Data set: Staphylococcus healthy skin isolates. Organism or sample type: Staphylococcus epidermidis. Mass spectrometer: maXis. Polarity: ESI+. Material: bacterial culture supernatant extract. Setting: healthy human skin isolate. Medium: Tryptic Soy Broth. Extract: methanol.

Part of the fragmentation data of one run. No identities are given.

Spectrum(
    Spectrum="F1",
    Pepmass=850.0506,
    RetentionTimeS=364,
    ms2=[
    (241.0798, 190),
    (245.1227, 152),
    (369.9971, 155),
    (370.2054, 135),
    (408.1978, 221),
    (409.9257, 252),
    (544.9387, 135),
    (643.0814, 138),
    (676.9775, 141),
    (694.0002, 172),
    (807.9865, 1000),
    (808.9971, 310),
    (847.7930, 176),
    (850.0408, 314)
]
)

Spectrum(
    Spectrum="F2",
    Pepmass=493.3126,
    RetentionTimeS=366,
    ms2=[
    (229.1465, 155),
    (243.1207, 243),
    (263.1280, 84),
    (305.1065, 77),
    (310.9724, 82),
    (323.1714, 77),
    (330.7766, 86),
    (365.0368, 106),
    (384.2327, 57),
    (401.1728, 62),
    (421.2130, 71),
    (476.0152, 40),
    (493.3065, 1000)
]
)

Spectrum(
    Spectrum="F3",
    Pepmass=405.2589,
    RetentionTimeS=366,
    ms2=[
    (133.0497, 643),
    (184.9820, 619),
    (211.0067, 1000),
    (213.1212, 595),
    (319.1994, 381),
    (347.9999, 548),
    (357.2708, 357),
    (366.0890, 500),
    (371.9183, 452),
    (376.9464, 202),
    (403.1086, 250),
    (403.3061, 393)
]
)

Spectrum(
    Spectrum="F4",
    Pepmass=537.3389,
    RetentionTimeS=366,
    ms2=[
    (197.1044, 875),
    (215.0934, 661),
    (224.8250, 464),
    (239.2077, 875),
    (261.2139, 893),
    (285.0435, 589),
    (306.1380, 768),
    (309.2084, 661),
    (346.1609, 714),
    (361.6539, 321),
    (401.2097, 714),
    (403.2475, 750),
    (424.3050, 678),
    (450.1777, 1000)
]
)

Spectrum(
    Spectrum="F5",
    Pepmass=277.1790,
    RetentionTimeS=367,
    ms2=[
    (117.0418, 208),
    (161.0929, 857),
    (173.1403, 715),
    (203.0917, 442),
    (212.2054, 624),
    (221.1240, 767),
    (222.2093, 143),
    (235.1614, 883),
    (236.1225, 676),
    (236.1740, 1000),
    (248.2331, 247),
    (255.0682, 572)
]
)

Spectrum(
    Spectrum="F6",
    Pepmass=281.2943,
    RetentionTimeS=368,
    ms2=[
    (279.8070, 26),
    (281.2604, 123),
    (281.2945, 1000),
    (281.7215, 18)
]
)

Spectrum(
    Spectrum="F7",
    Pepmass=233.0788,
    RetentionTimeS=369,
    ms2=[
    (107.8860, 56),
    (135.0822, 528),
    (149.0896, 176),
    (163.1112, 1000),
    (164.1150, 191),
    (177.1306, 139),
    (188.1196, 99),
    (191.9215, 167),
    (215.0916, 114)
]
)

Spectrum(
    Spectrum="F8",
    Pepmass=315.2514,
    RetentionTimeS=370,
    ms2=[
    (173.0963, 160),
    (183.1033, 240),
    (205.0834, 176),
    (224.0673, 138),
    (244.8744, 192),
    (293.8960, 157),
    (296.3136, 48),
    (313.2345, 93),
    (315.2514, 1000)
]
)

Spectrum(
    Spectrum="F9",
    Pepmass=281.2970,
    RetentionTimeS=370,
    ms2=[
    (108.0828, 40),
    (123.0774, 150),
    (150.0340, 208),
    (153.0570, 220),
    (209.0812, 119),
    (212.9084, 113),
    (245.2327, 196),
    (281.2956, 1000)
]
)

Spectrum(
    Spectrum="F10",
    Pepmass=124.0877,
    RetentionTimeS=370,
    ms2=[
    (123.9623, 331),
    (124.0397, 129),
    (124.0859, 1000)
]
)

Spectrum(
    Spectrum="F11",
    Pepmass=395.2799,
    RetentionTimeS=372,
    ms2=[
    (86.0984, 102),
    (135.0784, 147),
    (197.9585, 77),
    (338.2103, 116),
    (379.2598, 63),
    (379.3097, 88),
    (393.2477, 77),
    (395.2796, 1000)
]
)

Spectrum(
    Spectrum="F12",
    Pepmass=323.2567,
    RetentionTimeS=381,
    ms2=[
    (198.1230, 100),
    (323.2570, 1000)
]
)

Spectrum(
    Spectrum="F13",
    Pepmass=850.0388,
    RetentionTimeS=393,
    ms2=[
    (238.1653, 151),
    (246.8735, 161),
    (264.9741, 218),
    (298.7986, 172),
    (319.9384, 186),
    (324.7795, 168),
    (417.2275, 172),
    (418.2378, 200),
    (521.1782, 189),
    (583.9745, 203),
    (653.3500, 172),
    (654.8586, 147),
    (807.9913, 1000),
    (809.0162, 193)
]
)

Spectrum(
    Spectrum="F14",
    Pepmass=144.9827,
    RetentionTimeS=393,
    ms2=[
    (102.9659, 101),
    (121.9679, 1000),
    (131.9532, 283)
]
)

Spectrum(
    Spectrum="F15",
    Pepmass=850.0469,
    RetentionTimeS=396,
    ms2=[
    (175.9799, 204),
    (180.9977, 193),
    (205.1194, 164),
    (263.9287, 190),
    (304.8957, 234),
    (382.8439, 230),
    (448.1727, 197),
    (490.0248, 150),
    (543.9593, 164),
    (551.1750, 182),
    (807.9601, 559),
    (808.0118, 1000),
    (809.0060, 241),
    (814.0315, 164)
]
)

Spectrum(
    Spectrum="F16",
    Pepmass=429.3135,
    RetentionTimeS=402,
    ms2=[
    (190.0450, 146),
    (205.1424, 212),
    (244.1191, 297),
    (245.0907, 193),
    (247.1302, 175),
    (259.7225, 52),
    (386.8894, 156),
    (390.0138, 165),
    (427.1281, 278),
    (427.2076, 113),
    (429.3191, 1000)
]
)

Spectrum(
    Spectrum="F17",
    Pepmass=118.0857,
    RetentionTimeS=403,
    ms2=[
    (94.9448, 109),
    (98.9488, 77),
    (118.0863, 1000)
]
)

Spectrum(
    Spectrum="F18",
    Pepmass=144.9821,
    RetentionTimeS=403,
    ms2=[
    (121.0658, 96),
    (121.9651, 761),
    (122.9646, 110),
    (131.9586, 236),
    (144.9802, 1000)
]
)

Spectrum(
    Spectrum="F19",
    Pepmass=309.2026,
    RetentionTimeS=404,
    ms2=[
    (83.0264, 279),
    (107.9664, 195),
    (110.0605, 166),
    (136.0772, 198),
    (162.9111, 169),
    (218.1721, 143),
    (221.1529, 88),
    (233.1396, 140),
    (235.1247, 71),
    (235.1701, 156),
    (249.1939, 386),
    (267.8288, 36),
    (289.2276, 104),
    (309.2062, 1000)
]
)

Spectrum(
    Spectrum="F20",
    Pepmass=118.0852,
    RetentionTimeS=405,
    ms2=[
    (76.0404, 104),
    (118.0873, 1000)
]
)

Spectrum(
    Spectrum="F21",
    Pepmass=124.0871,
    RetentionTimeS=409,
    ms2=[
    (84.9596, 176),
    (106.0295, 229),
    (124.0896, 1000)
]
)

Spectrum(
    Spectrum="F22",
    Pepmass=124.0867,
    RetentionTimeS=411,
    ms2=[
    (123.0821, 320),
    (123.9659, 231),
    (124.0238, 105),
    (124.0632, 156),
    (124.0857, 1000),
    (124.1394, 45)
]
)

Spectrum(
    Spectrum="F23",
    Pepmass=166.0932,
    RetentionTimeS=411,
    ms2=[
    (124.0813, 188),
    (166.0928, 1000)
]
)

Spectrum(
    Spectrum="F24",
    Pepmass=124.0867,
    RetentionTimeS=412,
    ms2=[
    (105.9570, 89),
    (124.0858, 1000)
]
)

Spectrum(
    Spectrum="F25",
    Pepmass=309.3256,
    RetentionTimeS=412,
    ms2=[
    (195.1622, 188),
    (202.0699, 134),
    (211.9387, 64),
    (253.1028, 103),
    (309.3237, 1000)
]
)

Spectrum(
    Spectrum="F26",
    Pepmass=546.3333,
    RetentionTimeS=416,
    ms2=[
    (119.0868, 142),
    (263.0527, 505),
    (264.0463, 190),
    (304.2439, 132),
    (319.1107, 348),
    (320.1217, 165),
    (353.1439, 135),
    (366.0718, 140),
    (375.1782, 444),
    (376.1719, 218),
    (379.3210, 162),
    (431.2301, 409),
    (487.2993, 1000),
    (488.3101, 305)
]
)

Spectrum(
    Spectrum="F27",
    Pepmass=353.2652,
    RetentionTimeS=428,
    ms2=[
    (135.0823, 73),
    (145.1005, 41),
    (149.0045, 50),
    (165.0910, 67),
    (263.1458, 49),
    (307.0756, 35),
    (314.2181, 65),
    (315.2698, 61),
    (322.2744, 44),
    (331.3059, 96),
    (334.0927, 36),
    (353.2608, 1000)
]
)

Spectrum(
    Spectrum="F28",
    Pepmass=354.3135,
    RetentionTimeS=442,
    ms2=[
    (85.8982, 125),
    (137.1335, 263),
    (202.1749, 138),
    (272.2379, 211),
    (322.9221, 254),
    (331.3049, 733),
    (334.2600, 198),
    (334.8888, 129),
    (335.1060, 164),
    (337.1853, 246),
    (349.2447, 108),
    (352.2354, 168),
    (352.3525, 134),
    (354.3176, 1000)
]
)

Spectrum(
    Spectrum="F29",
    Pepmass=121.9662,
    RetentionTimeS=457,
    ms2=[
    (103.9429, 65),
    (105.0732, 57),
    (121.9646, 1000)
]
)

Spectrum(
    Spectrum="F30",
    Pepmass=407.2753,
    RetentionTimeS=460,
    ms2=[
    (251.1804, 62),
    (347.1235, 35),
    (364.1893, 123),
    (370.1853, 63),
    (405.1639, 51),
    (405.2534, 53),
    (405.3478, 72),
    (407.2742, 1000)
]
)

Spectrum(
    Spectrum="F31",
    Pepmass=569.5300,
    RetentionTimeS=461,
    ms2=[
    (113.0724, 185),
    (185.1366, 257),
    (239.2367, 192),
    (261.1978, 147),
    (280.7681, 185),
    (301.1071, 164),
    (311.0995, 178),
    (331.2614, 219),
    (361.0276, 216),
    (393.2789, 240),
    (551.5087, 140),
    (554.5026, 154),
    (567.3464, 301),
    (569.5326, 1000)
]
)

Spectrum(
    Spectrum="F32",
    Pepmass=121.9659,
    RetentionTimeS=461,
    ms2=[
    (103.9508, 113),
    (106.9515, 65),
    (121.9661, 1000)
]
)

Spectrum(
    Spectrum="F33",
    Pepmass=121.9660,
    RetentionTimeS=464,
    ms2=[
    (120.9728, 104),
    (121.9655, 1000),
    (122.0681, 111)
]
)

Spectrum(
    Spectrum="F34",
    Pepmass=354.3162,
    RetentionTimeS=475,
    ms2=[
    (111.0654, 127),
    (127.0906, 228),
    (127.1514, 201),
    (131.0894, 216),
    (166.9234, 70),
    (281.1750, 193),
    (283.1738, 205),
    (313.2796, 124),
    (327.8646, 70),
    (331.2706, 131),
    (331.3033, 722),
    (332.2964, 382),
    (349.3570, 70),
    (354.3193, 1000)
]
)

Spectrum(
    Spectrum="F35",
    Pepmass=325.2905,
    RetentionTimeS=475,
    ms2=[
    (75.0275, 168),
    (103.0738, 100),
    (202.8646, 92),
    (204.9488, 47),
    (323.2612, 79),
    (325.2929, 1000)
]
)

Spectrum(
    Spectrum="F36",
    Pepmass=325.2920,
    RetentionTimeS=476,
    ms2=[
    (139.1416, 198),
    (277.9442, 85),
    (285.2822, 278),
    (313.1750, 193),
    (325.2936, 1000)
]
)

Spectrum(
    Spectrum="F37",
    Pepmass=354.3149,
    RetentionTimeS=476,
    ms2=[
    (93.0430, 228),
    (114.1279, 218),
    (165.1225, 308),
    (195.2028, 223),
    (231.1439, 204),
    (266.9667, 208),
    (291.0250, 232),
    (313.3103, 199),
    (314.2976, 218),
    (318.3264, 246),
    (331.2925, 1000),
    (332.2835, 166),
    (332.3241, 228),
    (349.3112, 336)
]
)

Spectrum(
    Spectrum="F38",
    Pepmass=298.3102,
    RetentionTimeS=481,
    ms2=[
    (89.0588, 128),
    (185.9930, 84),
    (239.2158, 79),
    (255.1344, 19),
    (256.2701, 46),
    (257.2455, 74),
    (260.7941, 32),
    (296.1917, 68),
    (296.2865, 56),
    (298.3143, 1000)
]
)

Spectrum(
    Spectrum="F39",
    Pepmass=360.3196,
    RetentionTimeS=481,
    ms2=[
    (85.1022, 241),
    (91.0549, 306),
    (95.0844, 623),
    (216.9193, 245),
    (233.1604, 129),
    (249.2483, 129),
    (258.8182, 228),
    (265.2163, 146),
    (267.2674, 718),
    (268.2634, 211),
    (271.2183, 194),
    (341.2282, 259),
    (341.3039, 1000),
    (358.3098, 177)
]
)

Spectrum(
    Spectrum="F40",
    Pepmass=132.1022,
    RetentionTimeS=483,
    ms2=[
    (86.0988, 304),
    (87.0988, 37),
    (103.9311, 50),
    (121.9085, 52),
    (121.9663, 595),
    (123.9506, 53),
    (132.0999, 1000)
]
)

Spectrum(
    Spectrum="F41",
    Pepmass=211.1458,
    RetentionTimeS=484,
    ms2=[
    (210.1598, 87),
    (211.1458, 1000)
]
)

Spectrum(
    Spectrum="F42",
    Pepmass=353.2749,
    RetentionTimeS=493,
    ms2=[
    (230.1190, 532),
    (235.1349, 728),
    (292.2529, 500),
    (331.2950, 1000),
    (351.1188, 685),
    (351.2011, 370)
]
)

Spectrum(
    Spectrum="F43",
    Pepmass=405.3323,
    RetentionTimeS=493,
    ms2=[
    (89.0627, 57),
    (179.0692, 43),
    (195.0527, 37),
    (234.0531, 26),
    (264.8339, 32),
    (270.2592, 33),
    (333.1313, 39),
    (359.8390, 14),
    (365.2462, 26),
    (385.3479, 38),
    (405.3329, 1000)
]
)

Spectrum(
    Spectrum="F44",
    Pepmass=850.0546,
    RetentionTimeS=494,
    ms2=[
    (181.1043, 171),
    (194.9514, 142),
    (216.9524, 184),
    (236.9626, 168),
    (253.1102, 165),
    (359.9416, 152),
    (450.7461, 155),
    (451.9532, 231),
    (543.9543, 190),
    (583.9529, 177),
    (676.0251, 152),
    (808.0071, 1000),
    (809.0210, 386),
    (850.0568, 269)
]
)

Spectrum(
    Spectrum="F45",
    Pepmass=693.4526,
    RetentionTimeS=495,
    ms2=[
    (211.0919, 75),
    (242.9817, 65),
    (284.8206, 65),
    (332.9030, 63),
    (341.1364, 64),
    (358.7601, 65),
    (414.2814, 84),
    (437.2098, 209),
    (464.7059, 69),
    (483.3946, 61),
    (505.3523, 229),
    (506.3663, 73),
    (691.4888, 99),
    (693.4578, 1000)
]
)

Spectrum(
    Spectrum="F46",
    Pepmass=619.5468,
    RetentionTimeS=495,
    ms2=[
    (167.9261, 390),
    (180.8515, 403),
    (227.9286, 434),
    (245.9128, 440),
    (248.9010, 371),
    (290.9181, 516),
    (313.1200, 415),
    (331.9561, 931),
    (393.9581, 396),
    (455.9830, 705),
    (476.4913, 415),
    (540.0127, 1000),
    (540.9977, 566),
    (557.9905, 384)
]
)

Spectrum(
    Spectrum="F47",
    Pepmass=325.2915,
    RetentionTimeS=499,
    ms2=[
    (113.0389, 28),
    (191.1355, 26),
    (192.0923, 39),
    (227.1205, 26),
    (249.2560, 33),
    (267.1284, 33),
    (267.2616, 18),
    (282.1392, 34),
    (285.2813, 110),
    (286.9060, 24),
    (297.2264, 33),
    (297.2601, 41),
    (304.3018, 30),
    (325.2917, 1000)
]
)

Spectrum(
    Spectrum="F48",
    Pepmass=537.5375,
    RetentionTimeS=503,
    ms2=[
    (107.9668, 102),
    (221.1288, 75),
    (233.0762, 104),
    (254.2428, 92),
    (281.2986, 196),
    (282.1984, 100),
    (282.2441, 124),
    (282.2836, 1000),
    (283.2815, 288),
    (299.3047, 127),
    (300.3059, 122),
    (339.0108, 72),
    (357.1985, 72),
    (537.5422, 646)
]
)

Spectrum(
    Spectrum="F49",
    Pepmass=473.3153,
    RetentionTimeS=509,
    ms2=[
    (132.0663, 126),
    (135.1100, 129),
    (249.0672, 366),
    (250.0752, 291),
    (302.7887, 144),
    (305.1303, 150),
    (306.1263, 144),
    (361.1383, 144),
    (361.1970, 1000),
    (411.0175, 155),
    (417.2470, 430),
    (438.8257, 124),
    (471.2922, 129),
    (471.3270, 173)
]
)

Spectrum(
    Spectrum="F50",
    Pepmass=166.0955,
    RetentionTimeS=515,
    ms2=[
    (120.0751, 98),
    (121.0825, 38),
    (124.0869, 86),
    (125.0813, 120),
    (147.1599, 73),
    (166.0967, 1000)
]
)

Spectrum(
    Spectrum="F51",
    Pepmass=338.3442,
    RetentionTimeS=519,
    ms2=[
    (97.1015, 415),
    (123.1044, 135),
    (125.1344, 189),
    (184.8839, 193),
    (208.9288, 146),
    (223.2389, 193),
    (226.2168, 316),
    (277.1459, 124),
    (295.0665, 124),
    (297.2953, 102),
    (301.0975, 84),
    (321.1974, 142),
    (322.3040, 211),
    (338.3467, 1000)
]
)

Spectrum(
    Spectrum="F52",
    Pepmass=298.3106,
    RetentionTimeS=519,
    ms2=[
    (97.0846, 788),
    (140.0665, 485),
    (184.8753, 697),
    (196.9735, 439),
    (241.1584, 318),
    (244.9994, 667),
    (245.9128, 273),
    (257.2356, 531),
    (279.1989, 576),
    (279.2378, 1000),
    (280.2931, 561)
]
)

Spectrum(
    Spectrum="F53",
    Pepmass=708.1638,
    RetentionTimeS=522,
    ms2=[
    (99.0852, 568),
    (177.1577, 557),
    (181.1530, 863),
    (234.1695, 1000),
    (241.1634, 602),
    (300.0599, 602),
    (301.0448, 659),
    (325.9731, 568),
    (330.9929, 511),
    (372.1056, 523),
    (409.2363, 602),
    (471.1375, 568),
    (664.0754, 523),
    (705.5213, 545)
]
)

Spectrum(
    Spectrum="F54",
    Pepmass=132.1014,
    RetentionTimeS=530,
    ms2=[
    (121.9638, 1000),
    (132.1015, 632)
]
)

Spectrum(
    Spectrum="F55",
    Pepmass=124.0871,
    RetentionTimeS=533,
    ms2=[
    (123.0801, 18),
    (123.1102, 12),
    (123.9640, 136),
    (124.0381, 32),
    (124.0867, 1000)
]
)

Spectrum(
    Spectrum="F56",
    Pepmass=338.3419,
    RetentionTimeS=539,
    ms2=[
    (137.1290, 875),
    (187.0577, 875),
    (279.1435, 825),
    (304.3004, 1000),
    (321.1718, 650)
]
)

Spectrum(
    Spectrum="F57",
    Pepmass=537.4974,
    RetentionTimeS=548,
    ms2=[
    (80.9485, 794),
    (123.1235, 639),
    (158.0814, 433),
    (225.2224, 670),
    (268.2638, 598),
    (282.2695, 1000),
    (284.2986, 990),
    (285.2962, 443),
    (307.1071, 381),
    (370.0334, 381),
    (410.1960, 557),
    (421.2225, 433),
    (440.3716, 577),
    (521.5211, 783)
]
)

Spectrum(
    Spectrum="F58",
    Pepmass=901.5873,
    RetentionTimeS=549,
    ms2=[
    (271.2368, 32),
    (314.2780, 20),
    (347.0894, 29),
    (405.1130, 30),
    (405.1457, 31),
    (538.4916, 20),
    (539.4951, 33),
    (617.3040, 49),
    (645.3507, 114),
    (646.3613, 27),
    (659.3708, 43),
    (687.3823, 30),
    (897.6169, 30),
    (901.5869, 1000)
]
)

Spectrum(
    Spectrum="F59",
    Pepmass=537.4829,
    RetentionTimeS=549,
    ms2=[
    (169.0853, 961),
    (204.0845, 461),
    (282.2733, 869),
    (283.2741, 1000),
    (284.2963, 513),
    (285.2890, 777),
    (299.3086, 869),
    (363.1303, 855),
    (367.1516, 461),
    (368.1817, 448),
    (370.1855, 618),
    (371.1667, 513),
    (503.4518, 540),
    (534.4874, 605)
]
)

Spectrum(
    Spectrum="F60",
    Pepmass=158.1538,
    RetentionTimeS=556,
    ms2=[
    (157.0833, 166),
    (158.1548, 1000),
    (158.1789, 115)
]
)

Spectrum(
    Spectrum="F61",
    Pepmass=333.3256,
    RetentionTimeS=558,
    ms2=[
    (85.1047, 160),
    (137.0993, 112),
    (138.9108, 95),
    (164.0330, 91),
    (187.1490, 157),
    (240.2759, 150),
    (289.1437, 98),
    (331.1992, 48),
    (333.3259, 1000)
]
)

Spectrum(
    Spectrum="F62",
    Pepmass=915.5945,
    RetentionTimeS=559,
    ms2=[
    (170.0294, 56),
    (241.1059, 58),
    (299.2512, 51),
    (300.2688, 45),
    (328.2855, 54),
    (365.0977, 110),
    (515.2612, 47),
    (551.4989, 53),
    (552.5142, 52),
    (645.3476, 151),
    (646.3575, 132),
    (673.3764, 137),
    (674.3842, 85),
    (915.5993, 1000)
]
)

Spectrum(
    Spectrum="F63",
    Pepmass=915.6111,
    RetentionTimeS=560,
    ms2=[
    (99.0749, 98),
    (179.1818, 77),
    (215.1684, 93),
    (239.0761, 91),
    (299.2342, 94),
    (327.3126, 101),
    (347.0967, 80),
    (451.9199, 89),
    (569.4574, 84),
    (645.2787, 82),
    (645.3430, 194),
    (645.4018, 119),
    (844.0485, 82),
    (915.6010, 1000)
]
)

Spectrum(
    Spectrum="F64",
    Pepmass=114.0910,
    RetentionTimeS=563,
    ms2=[
    (114.0427, 92),
    (114.0635, 105),
    (114.0910, 1000)
]
)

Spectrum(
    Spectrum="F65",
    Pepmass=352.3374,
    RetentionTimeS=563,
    ms2=[
    (133.1031, 43),
    (145.1079, 92),
    (212.1410, 45),
    (283.2747, 40),
    (329.2583, 100),
    (329.3210, 1000),
    (330.3288, 243),
    (331.3135, 70),
    (348.3174, 51),
    (352.3385, 938)
]
)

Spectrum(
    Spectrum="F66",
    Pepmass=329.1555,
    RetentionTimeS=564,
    ms2=[
    (98.9796, 51),
    (113.0577, 276),
    (132.0967, 146),
    (137.0960, 284),
    (176.1487, 65),
    (204.0795, 240),
    (213.1134, 98),
    (270.2639, 167),
    (325.9787, 175),
    (329.1540, 1000)
]
)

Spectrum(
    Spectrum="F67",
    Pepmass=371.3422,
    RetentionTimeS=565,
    ms2=[
    (112.1203, 68),
    (135.0813, 67),
    (163.1447, 56),
    (215.1686, 50),
    (221.2121, 47),
    (245.2273, 47),
    (287.2875, 44),
    (354.3182, 98),
    (355.0652, 52),
    (355.1903, 44),
    (356.0624, 71),
    (369.2396, 40),
    (369.3478, 87),
    (371.3396, 1000)
]
)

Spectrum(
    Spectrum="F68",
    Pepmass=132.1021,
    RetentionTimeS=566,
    ms2=[
    (86.0807, 349),
    (86.0970, 309),
    (103.9488, 161),
    (121.9621, 477),
    (123.9667, 158),
    (132.0992, 1000)
]
)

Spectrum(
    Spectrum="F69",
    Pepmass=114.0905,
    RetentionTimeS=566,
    ms2=[
    (114.0517, 121),
    (114.0903, 1000),
    (114.2317, 38),
    (114.5063, 28)
]
)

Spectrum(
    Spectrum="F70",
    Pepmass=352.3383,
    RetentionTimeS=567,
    ms2=[
    (76.0243, 57),
    (100.0649, 47),
    (101.0562, 62),
    (101.0782, 48),
    (105.0677, 48),
    (167.9866, 56),
    (193.1663, 49),
    (211.1926, 51),
    (245.2188, 90),
    (299.2668, 52),
    (329.3246, 921),
    (330.3201, 201),
    (331.3332, 61),
    (352.3376, 1000)
]
)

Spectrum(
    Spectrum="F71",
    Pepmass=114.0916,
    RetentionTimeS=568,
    ms2=[
    (113.0704, 101),
    (114.0337, 94),
    (114.0915, 1000),
    (114.1369, 22)
]
)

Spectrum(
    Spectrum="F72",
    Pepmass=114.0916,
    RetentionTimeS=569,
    ms2=[
    (96.0820, 21),
    (114.0922, 1000)
]
)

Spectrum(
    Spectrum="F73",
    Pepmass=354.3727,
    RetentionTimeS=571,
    ms2=[
    (100.0746, 190),
    (133.1059, 131),
    (205.0250, 128),
    (223.0787, 96),
    (266.2806, 138),
    (269.2527, 126),
    (284.2980, 96),
    (285.2961, 119),
    (329.3258, 119),
    (330.3208, 141),
    (336.3393, 173),
    (352.1640, 128),
    (352.3559, 178),
    (354.3779, 1000)
]
)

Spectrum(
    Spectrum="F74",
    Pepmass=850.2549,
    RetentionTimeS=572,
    ms2=[
    (281.0548, 315),
    (285.0132, 201),
    (299.0637, 817),
    (355.0671, 567),
    (356.0692, 353),
    (359.0232, 361),
    (371.1029, 1000),
    (372.1025, 328),
    (373.0861, 268),
    (429.0874, 305),
    (445.1160, 580),
    (446.1151, 246),
    (519.1408, 230),
    (808.0044, 296)
]
)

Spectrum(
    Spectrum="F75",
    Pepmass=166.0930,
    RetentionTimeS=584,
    ms2=[
    (120.0815, 1000),
    (124.0913, 359),
    (125.0760, 345),
    (132.0473, 507),
    (158.9951, 127)
]
)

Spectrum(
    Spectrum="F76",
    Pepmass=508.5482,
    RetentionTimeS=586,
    ms2=[
    (82.9872, 66),
    (84.9658, 46),
    (182.0827, 54),
    (209.1173, 58),
    (243.2411, 70),
    (248.8481, 82),
    (253.2634, 76),
    (254.2476, 193),
    (256.2588, 127),
    (271.2665, 95),
    (281.3042, 72),
    (282.2704, 164),
    (283.2753, 85),
    (508.5435, 1000)
]
)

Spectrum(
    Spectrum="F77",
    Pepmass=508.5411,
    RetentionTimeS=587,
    ms2=[
    (99.1204, 53),
    (184.2222, 44),
    (226.2135, 64),
    (251.1261, 49),
    (254.2421, 175),
    (256.2669, 82),
    (265.1880, 107),
    (271.2742, 66),
    (282.2836, 179),
    (282.3171, 42),
    (283.2794, 53),
    (301.3084, 56),
    (443.3028, 47),
    (508.5419, 1000)
]
)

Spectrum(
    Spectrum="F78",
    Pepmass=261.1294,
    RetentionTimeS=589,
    ms2=[
    (179.1426, 181),
    (203.0221, 46),
    (216.0779, 119),
    (242.0837, 161),
    (251.8977, 165),
    (261.1273, 1000)
]
)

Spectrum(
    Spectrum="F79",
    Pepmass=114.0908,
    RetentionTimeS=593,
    ms2=[
    (114.0718, 183),
    (114.0932, 1000)
]
)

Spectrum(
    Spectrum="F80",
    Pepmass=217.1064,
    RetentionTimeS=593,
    ms2=[
    (133.9260, 144),
    (158.1496, 47),
    (169.9507, 173),
    (175.9774, 256),
    (177.0686, 130),
    (217.1049, 1000)
]
)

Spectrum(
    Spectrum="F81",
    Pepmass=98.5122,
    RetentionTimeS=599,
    ms2=[
    (89.0021, 1000)
]
)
